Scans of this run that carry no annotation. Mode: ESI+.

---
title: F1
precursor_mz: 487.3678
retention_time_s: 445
ions:
- {mz: 119.0883, intensity: 31}
- {mz: 145.1070, intensity: 29}
- {mz: 163.0828, intensity: 25}
- {mz: 179.0723, intensity: 26}
- {mz: 209.0830, intensity: 41}
- {mz: 297.1363, intensity: 32}
- {mz: 485.3738, intensity: 29}
- {mz: 487.3689, intensity: 1000}

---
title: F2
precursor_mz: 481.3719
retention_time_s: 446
ions:
- {mz: 97.0663, intensity: 52}
- {mz: 119.0898, intensity: 50}
- {mz: 123.0443, intensity: 116}
- {mz: 181.0857, intensity: 89}
- {mz: 209.0780, intensity: 53}
- {mz: 211.0962, intensity: 60}
- {mz: 235.1323, intensity: 66}
- {mz: 295.1584, intensity: 56}
- {mz: 479.3458, intensity: 64}
- {mz: 481.3704, intensity: 1000}

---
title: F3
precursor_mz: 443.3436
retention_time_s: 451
ions:
- {mz: 107.0858, intensity: 22}
- {mz: 123.0419, intensity: 31}
- {mz: 123.0823, intensity: 24}
- {mz: 149.1004, intensity: 44}
- {mz: 153.0579, intensity: 22}
- {mz: 169.0908, intensity: 24}
- {mz: 197.0815, intensity: 31}
- {mz: 209.0836, intensity: 26}
- {mz: 237.1142, intensity: 40}
- {mz: 443.3412, intensity: 1000}

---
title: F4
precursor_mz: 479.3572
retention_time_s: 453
ions:
- {mz: 181.0881, intensity: 48}
- {mz: 237.0829, intensity: 33}
- {mz: 295.1586, intensity: 67}
- {mz: 477.3557, intensity: 57}
- {mz: 479.3567, intensity: 1000}

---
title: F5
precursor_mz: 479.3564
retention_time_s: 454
ions:
- {mz: 123.0446, intensity: 26}
- {mz: 130.0491, intensity: 28}
- {mz: 135.1156, intensity: 27}
- {mz: 237.1118, intensity: 32}
- {mz: 363.1845, intensity: 26}
- {mz: 477.3484, intensity: 43}
- {mz: 479.3557, intensity: 1000}

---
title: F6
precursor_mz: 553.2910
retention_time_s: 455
ions:
- {mz: 121.0628, intensity: 72}
- {mz: 123.0441, intensity: 69}
- {mz: 163.0781, intensity: 58}
- {mz: 181.0855, intensity: 75}
- {mz: 237.1123, intensity: 80}
- {mz: 462.2523, intensity: 79}
- {mz: 535.2838, intensity: 76}
- {mz: 551.2728, intensity: 240}
- {mz: 551.3932, intensity: 114}
- {mz: 553.2897, intensity: 1000}

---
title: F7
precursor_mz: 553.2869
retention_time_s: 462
ions:
- {mz: 478.2404, intensity: 155}
- {mz: 479.2439, intensity: 54}
- {mz: 523.2709, intensity: 53}
- {mz: 524.2870, intensity: 43}
- {mz: 533.2623, intensity: 51}
- {mz: 535.2778, intensity: 191}
- {mz: 536.2802, intensity: 84}
- {mz: 550.6325, intensity: 36}
- {mz: 551.2723, intensity: 678}
- {mz: 553.2887, intensity: 1000}

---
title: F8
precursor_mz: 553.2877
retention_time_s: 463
ions:
- {mz: 463.2464, intensity: 54}
- {mz: 478.2412, intensity: 112}
- {mz: 479.2560, intensity: 54}
- {mz: 523.2729, intensity: 61}
- {mz: 525.2995, intensity: 66}
- {mz: 535.2756, intensity: 183}
- {mz: 536.2803, intensity: 96}
- {mz: 550.2574, intensity: 149}
- {mz: 551.2728, intensity: 530}
- {mz: 553.2899, intensity: 1000}

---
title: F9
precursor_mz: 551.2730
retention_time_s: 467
ions:
- {mz: 423.2587, intensity: 32}
- {mz: 435.2228, intensity: 34}
- {mz: 449.2346, intensity: 24}
- {mz: 495.2802, intensity: 77}
- {mz: 496.2857, intensity: 23}
- {mz: 523.2778, intensity: 337}
- {mz: 524.2765, intensity: 119}
- {mz: 525.2866, intensity: 27}
- {mz: 549.2572, intensity: 77}
- {mz: 551.2723, intensity: 1000}

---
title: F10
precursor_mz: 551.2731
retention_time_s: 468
ions:
- {mz: 423.2622, intensity: 46}
- {mz: 435.2238, intensity: 31}
- {mz: 436.2247, intensity: 22}
- {mz: 450.2523, intensity: 20}
- {mz: 495.2827, intensity: 46}
- {mz: 496.2840, intensity: 20}
- {mz: 523.2776, intensity: 292}
- {mz: 524.2807, intensity: 120}
- {mz: 549.2578, intensity: 58}
- {mz: 551.2729, intensity: 1000}

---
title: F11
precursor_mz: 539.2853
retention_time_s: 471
ions:
- {mz: 123.0423, intensity: 866}
- {mz: 137.0633, intensity: 402}
- {mz: 181.0858, intensity: 467}
- {mz: 237.1107, intensity: 797}
- {mz: 282.2820, intensity: 360}
- {mz: 291.1635, intensity: 352}
- {mz: 409.2327, intensity: 318}
- {mz: 479.2396, intensity: 341}
- {mz: 537.2964, intensity: 372}
- {mz: 537.3953, intensity: 1000}

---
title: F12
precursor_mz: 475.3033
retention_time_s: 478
ions:
- {mz: 147.1161, intensity: 30}
- {mz: 251.0493, intensity: 976}
- {mz: 252.0542, intensity: 148}
- {mz: 269.0584, intensity: 32}
- {mz: 307.1129, intensity: 1000}
- {mz: 308.1175, intensity: 133}
- {mz: 325.1259, intensity: 26}
- {mz: 363.1761, intensity: 855}
- {mz: 364.1807, intensity: 188}
- {mz: 419.2423, intensity: 56}

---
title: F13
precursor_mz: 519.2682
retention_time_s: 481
ions:
- {mz: 181.0864, intensity: 35}
- {mz: 195.1011, intensity: 19}
- {mz: 251.0515, intensity: 38}
- {mz: 271.1265, intensity: 18}
- {mz: 277.1115, intensity: 21}
- {mz: 307.1099, intensity: 43}
- {mz: 363.1756, intensity: 59}
- {mz: 364.1724, intensity: 19}
- {mz: 517.3753, intensity: 44}
- {mz: 519.2687, intensity: 1000}

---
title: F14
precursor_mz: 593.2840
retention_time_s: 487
ions:
- {mz: 123.1170, intensity: 54}
- {mz: 138.0622, intensity: 46}
- {mz: 181.0857, intensity: 61}
- {mz: 197.0780, intensity: 86}
- {mz: 323.1527, intensity: 50}
- {mz: 477.3568, intensity: 59}
- {mz: 533.2643, intensity: 114}
- {mz: 591.3669, intensity: 49}
- {mz: 591.4210, intensity: 85}
- {mz: 593.2861, intensity: 1000}

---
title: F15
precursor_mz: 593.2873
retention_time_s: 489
ions:
- {mz: 123.0439, intensity: 53}
- {mz: 137.0574, intensity: 38}
- {mz: 351.1743, intensity: 44}
- {mz: 533.2665, intensity: 68}
- {mz: 534.2665, intensity: 71}
- {mz: 535.2664, intensity: 48}
- {mz: 575.2668, intensity: 33}
- {mz: 591.3959, intensity: 34}
- {mz: 591.4172, intensity: 44}
- {mz: 593.2827, intensity: 1000}

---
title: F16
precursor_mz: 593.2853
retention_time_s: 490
ions:
- {mz: 175.0399, intensity: 16}
- {mz: 223.0964, intensity: 20}
- {mz: 377.2698, intensity: 17}
- {mz: 379.1816, intensity: 16}
- {mz: 533.2609, intensity: 191}
- {mz: 534.2645, intensity: 56}
- {mz: 535.2687, intensity: 19}
- {mz: 591.2876, intensity: 23}
- {mz: 591.4205, intensity: 18}
- {mz: 593.2834, intensity: 1000}

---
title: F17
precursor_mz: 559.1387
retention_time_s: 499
ions:
- {mz: 123.0436, intensity: 109}
- {mz: 137.0564, intensity: 60}
- {mz: 223.0945, intensity: 50}
- {mz: 225.0578, intensity: 43}
- {mz: 237.1129, intensity: 80}
- {mz: 281.1399, intensity: 40}
- {mz: 283.1214, intensity: 43}
- {mz: 300.0759, intensity: 55}
- {mz: 301.2154, intensity: 59}
- {mz: 559.1381, intensity: 1000}

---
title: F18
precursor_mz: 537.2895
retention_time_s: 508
ions:
- {mz: 123.0424, intensity: 157}
- {mz: 181.0843, intensity: 62}
- {mz: 251.1266, intensity: 108}
- {mz: 282.2839, intensity: 93}
- {mz: 295.1562, intensity: 60}
- {mz: 435.2574, intensity: 78}
- {mz: 450.2396, intensity: 66}
- {mz: 509.3051, intensity: 93}
- {mz: 535.2787, intensity: 449}
- {mz: 537.2932, intensity: 1000}

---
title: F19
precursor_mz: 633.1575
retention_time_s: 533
ions:
- {mz: 123.0435, intensity: 49}
- {mz: 137.0580, intensity: 55}
- {mz: 181.0849, intensity: 61}
- {mz: 195.1020, intensity: 33}
- {mz: 197.0801, intensity: 56}
- {mz: 295.1505, intensity: 42}
- {mz: 329.2495, intensity: 32}
- {mz: 355.0770, intensity: 41}
- {mz: 357.0758, intensity: 70}
- {mz: 633.1553, intensity: 1000}

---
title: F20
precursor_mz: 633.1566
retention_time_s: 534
ions:
- {mz: 181.0874, intensity: 33}
- {mz: 223.0665, intensity: 32}
- {mz: 237.1106, intensity: 31}
- {mz: 255.1218, intensity: 38}
- {mz: 283.0568, intensity: 31}
- {mz: 355.0739, intensity: 51}
- {mz: 357.0672, intensity: 35}
- {mz: 358.0697, intensity: 32}
- {mz: 369.1929, intensity: 33}
- {mz: 633.1556, intensity: 1000}

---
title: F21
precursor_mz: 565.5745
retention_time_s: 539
ions:
- {mz: 123.0414, intensity: 113}
- {mz: 209.0838, intensity: 98}
- {mz: 281.3008, intensity: 159}
- {mz: 282.2822, intensity: 808}
- {mz: 283.2901, intensity: 111}
- {mz: 299.3082, intensity: 263}
- {mz: 309.3299, intensity: 116}
- {mz: 310.3137, intensity: 1000}
- {mz: 311.3185, intensity: 185}
- {mz: 327.3358, intensity: 116}

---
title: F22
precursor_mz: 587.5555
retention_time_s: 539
ions:
- {mz: 123.0422, intensity: 109}
- {mz: 181.0842, intensity: 61}
- {mz: 195.1030, intensity: 84}
- {mz: 197.0791, intensity: 72}
- {mz: 209.0797, intensity: 65}
- {mz: 237.1103, intensity: 56}
- {mz: 309.1670, intensity: 76}
- {mz: 329.1635, intensity: 51}
- {mz: 585.2761, intensity: 53}
- {mz: 587.5540, intensity: 1000}

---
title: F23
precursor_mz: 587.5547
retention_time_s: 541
ions:
- {mz: 123.0422, intensity: 73}
- {mz: 124.0861, intensity: 37}
- {mz: 193.0837, intensity: 55}
- {mz: 197.0842, intensity: 60}
- {mz: 209.0836, intensity: 45}
- {mz: 223.0946, intensity: 49}
- {mz: 237.1121, intensity: 100}
- {mz: 255.1271, intensity: 49}
- {mz: 341.1604, intensity: 52}
- {mz: 587.5540, intensity: 1000}

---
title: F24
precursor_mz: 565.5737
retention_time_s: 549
ions:
- {mz: 281.3012, intensity: 148}
- {mz: 282.2823, intensity: 937}
- {mz: 283.2874, intensity: 211}
- {mz: 299.3091, intensity: 228}
- {mz: 300.3152, intensity: 88}
- {mz: 309.3269, intensity: 184}
- {mz: 310.3146, intensity: 1000}
- {mz: 311.3188, intensity: 225}
- {mz: 327.3411, intensity: 189}
- {mz: 565.5697, intensity: 83}

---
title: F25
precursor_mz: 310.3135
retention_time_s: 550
ions:
- {mz: 80.9493, intensity: 394}
- {mz: 88.0750, intensity: 405}
- {mz: 93.0691, intensity: 391}
- {mz: 97.0997, intensity: 441}
- {mz: 121.1026, intensity: 595}
- {mz: 179.0697, intensity: 455}
- {mz: 237.1099, intensity: 538}
- {mz: 251.1276, intensity: 1000}
- {mz: 254.1520, intensity: 391}
- {mz: 310.3145, intensity: 484}

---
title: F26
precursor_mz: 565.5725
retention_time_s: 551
ions:
- {mz: 237.1122, intensity: 91}
- {mz: 281.2962, intensity: 164}
- {mz: 282.2831, intensity: 840}
- {mz: 283.2853, intensity: 241}
- {mz: 299.3095, intensity: 261}
- {mz: 309.3302, intensity: 213}
- {mz: 310.3157, intensity: 1000}
- {mz: 311.3213, intensity: 283}
- {mz: 327.3399, intensity: 278}
- {mz: 565.5713, intensity: 89}

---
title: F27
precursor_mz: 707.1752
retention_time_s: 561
ions:
- {mz: 123.0435, intensity: 79}
- {mz: 179.0682, intensity: 36}
- {mz: 237.1090, intensity: 52}
- {mz: 311.1458, intensity: 49}
- {mz: 329.1657, intensity: 29}
- {mz: 355.0737, intensity: 38}
- {mz: 357.0695, intensity: 45}
- {mz: 369.1892, intensity: 32}
- {mz: 401.1854, intensity: 31}
- {mz: 707.1743, intensity: 1000}

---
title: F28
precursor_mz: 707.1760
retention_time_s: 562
ions:
- {mz: 123.0423, intensity: 62}
- {mz: 137.0598, intensity: 30}
- {mz: 183.0672, intensity: 27}
- {mz: 209.0793, intensity: 30}
- {mz: 211.0943, intensity: 33}
- {mz: 355.0711, intensity: 32}
- {mz: 357.0681, intensity: 59}
- {mz: 361.0309, intensity: 32}
- {mz: 705.3762, intensity: 28}
- {mz: 707.1754, intensity: 1000}

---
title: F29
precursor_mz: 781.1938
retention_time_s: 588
ions:
- {mz: 123.0442, intensity: 52}
- {mz: 209.0810, intensity: 46}
- {mz: 237.1109, intensity: 67}
- {mz: 295.1565, intensity: 51}
- {mz: 311.1499, intensity: 43}
- {mz: 355.0774, intensity: 47}
- {mz: 356.0728, intensity: 62}
- {mz: 357.0731, intensity: 80}
- {mz: 385.1843, intensity: 44}
- {mz: 781.1945, intensity: 1000}

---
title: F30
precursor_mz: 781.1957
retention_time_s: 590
ions:
- {mz: 123.0427, intensity: 42}
- {mz: 137.0587, intensity: 37}
- {mz: 195.0997, intensity: 35}
- {mz: 209.0807, intensity: 36}
- {mz: 237.1103, intensity: 51}
- {mz: 267.1263, intensity: 31}
- {mz: 311.1414, intensity: 32}
- {mz: 355.0697, intensity: 33}
- {mz: 381.1916, intensity: 33}
- {mz: 781.1930, intensity: 1000}

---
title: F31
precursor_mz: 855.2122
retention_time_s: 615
ions:
- {mz: 123.0412, intensity: 63}
- {mz: 181.0826, intensity: 82}
- {mz: 237.1130, intensity: 51}
- {mz: 355.0734, intensity: 150}
- {mz: 356.0708, intensity: 93}
- {mz: 357.0718, intensity: 84}
- {mz: 361.0305, intensity: 55}
- {mz: 373.0988, intensity: 52}
- {mz: 853.4692, intensity: 58}
- {mz: 855.2125, intensity: 1000}

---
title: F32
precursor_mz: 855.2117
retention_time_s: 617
ions:
- {mz: 195.1022, intensity: 132}
- {mz: 221.1168, intensity: 130}
- {mz: 251.1295, intensity: 156}
- {mz: 295.1540, intensity: 121}
- {mz: 341.1598, intensity: 137}
- {mz: 355.0731, intensity: 170}
- {mz: 431.0903, intensity: 127}
- {mz: 455.2172, intensity: 129}
- {mz: 853.4667, intensity: 159}
- {mz: 855.2121, intensity: 1000}

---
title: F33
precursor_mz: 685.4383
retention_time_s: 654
ions:
- {mz: 123.0423, intensity: 57}
- {mz: 137.0586, intensity: 30}
- {mz: 193.0842, intensity: 26}
- {mz: 197.0800, intensity: 27}
- {mz: 209.0798, intensity: 33}
- {mz: 237.1105, intensity: 51}
- {mz: 311.1463, intensity: 32}
- {mz: 323.1522, intensity: 31}
- {mz: 341.1555, intensity: 26}
- {mz: 685.4411, intensity: 1000}

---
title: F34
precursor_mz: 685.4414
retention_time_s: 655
ions:
- {mz: 123.0424, intensity: 53}
- {mz: 181.0848, intensity: 26}
- {mz: 209.0802, intensity: 21}
- {mz: 226.9534, intensity: 26}
- {mz: 237.1102, intensity: 41}
- {mz: 251.1279, intensity: 22}
- {mz: 295.1560, intensity: 37}
- {mz: 311.1511, intensity: 31}
- {mz: 381.1902, intensity: 23}
- {mz: 685.4409, intensity: 1000}

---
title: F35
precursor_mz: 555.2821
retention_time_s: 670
ions:
- {mz: 123.0419, intensity: 836}
- {mz: 137.0567, intensity: 559}
- {mz: 181.0852, intensity: 738}
- {mz: 197.0801, intensity: 471}
- {mz: 235.1308, intensity: 448}
- {mz: 237.1115, intensity: 1000}
- {mz: 251.1273, intensity: 602}
- {mz: 293.1357, intensity: 427}
- {mz: 295.1519, intensity: 807}
- {mz: 311.1479, intensity: 456}

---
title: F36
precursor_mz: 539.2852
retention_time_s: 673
ions:
- {mz: 123.0413, intensity: 78}
- {mz: 181.0845, intensity: 57}
- {mz: 235.1314, intensity: 55}
- {mz: 237.1101, intensity: 78}
- {mz: 251.1267, intensity: 55}
- {mz: 281.2967, intensity: 176}
- {mz: 282.2815, intensity: 1000}
- {mz: 283.2834, intensity: 206}
- {mz: 295.1520, intensity: 66}
- {mz: 299.3079, intensity: 221}

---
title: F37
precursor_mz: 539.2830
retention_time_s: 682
ions:
- {mz: 123.0412, intensity: 136}
- {mz: 193.0844, intensity: 102}
- {mz: 235.1312, intensity: 131}
- {mz: 237.1113, intensity: 154}
- {mz: 281.2944, intensity: 153}
- {mz: 282.2803, intensity: 1000}
- {mz: 283.2843, intensity: 233}
- {mz: 295.1515, intensity: 144}
- {mz: 299.3084, intensity: 219}
- {mz: 537.2693, intensity: 109}

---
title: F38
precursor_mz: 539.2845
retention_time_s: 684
ions:
- {mz: 123.0418, intensity: 185}
- {mz: 181.0843, intensity: 143}
- {mz: 195.0991, intensity: 175}
- {mz: 209.0770, intensity: 158}
- {mz: 251.1253, intensity: 127}
- {mz: 281.2988, intensity: 170}
- {mz: 282.2813, intensity: 1000}
- {mz: 283.2820, intensity: 163}
- {mz: 295.1534, intensity: 229}
- {mz: 299.3069, intensity: 157}

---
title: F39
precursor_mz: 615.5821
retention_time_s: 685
ions:
- {mz: 123.0405, intensity: 62}
- {mz: 181.0847, intensity: 88}
- {mz: 195.0983, intensity: 77}
- {mz: 197.0791, intensity: 112}
- {mz: 223.0947, intensity: 68}
- {mz: 237.1103, intensity: 120}
- {mz: 295.1544, intensity: 78}
- {mz: 329.1609, intensity: 67}
- {mz: 369.1915, intensity: 72}
- {mz: 615.5819, intensity: 1000}

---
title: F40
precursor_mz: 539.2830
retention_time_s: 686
ions:
- {mz: 123.0421, intensity: 401}
- {mz: 181.0836, intensity: 336}
- {mz: 195.0997, intensity: 290}
- {mz: 237.1117, intensity: 377}
- {mz: 281.3011, intensity: 214}
- {mz: 282.2800, intensity: 1000}
- {mz: 283.2855, intensity: 282}
- {mz: 295.1530, intensity: 259}
- {mz: 537.2623, intensity: 270}
- {mz: 539.2834, intensity: 225}

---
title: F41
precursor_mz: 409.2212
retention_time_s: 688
ions:
- {mz: 123.0413, intensity: 515}
- {mz: 179.0684, intensity: 629}
- {mz: 221.1125, intensity: 215}
- {mz: 223.0952, intensity: 316}
- {mz: 237.1102, intensity: 1000}
- {mz: 277.1425, intensity: 242}
- {mz: 351.1805, intensity: 279}
- {mz: 407.2063, intensity: 226}
- {mz: 407.2398, intensity: 228}
- {mz: 409.2177, intensity: 367}

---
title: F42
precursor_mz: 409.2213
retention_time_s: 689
ions:
- {mz: 123.0415, intensity: 307}
- {mz: 179.0678, intensity: 744}
- {mz: 195.0999, intensity: 265}
- {mz: 223.0939, intensity: 302}
- {mz: 235.1319, intensity: 244}
- {mz: 237.1109, intensity: 1000}
- {mz: 349.1629, intensity: 277}
- {mz: 351.1783, intensity: 376}
- {mz: 407.2017, intensity: 236}
- {mz: 409.2175, intensity: 465}

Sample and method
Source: Ceratotherium simum simum
Acquired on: maXis
Study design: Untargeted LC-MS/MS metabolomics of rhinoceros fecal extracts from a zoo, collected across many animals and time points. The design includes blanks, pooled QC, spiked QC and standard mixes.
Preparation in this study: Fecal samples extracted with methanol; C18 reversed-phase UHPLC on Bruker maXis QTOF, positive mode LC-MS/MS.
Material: feces
Extract: methanol
Method: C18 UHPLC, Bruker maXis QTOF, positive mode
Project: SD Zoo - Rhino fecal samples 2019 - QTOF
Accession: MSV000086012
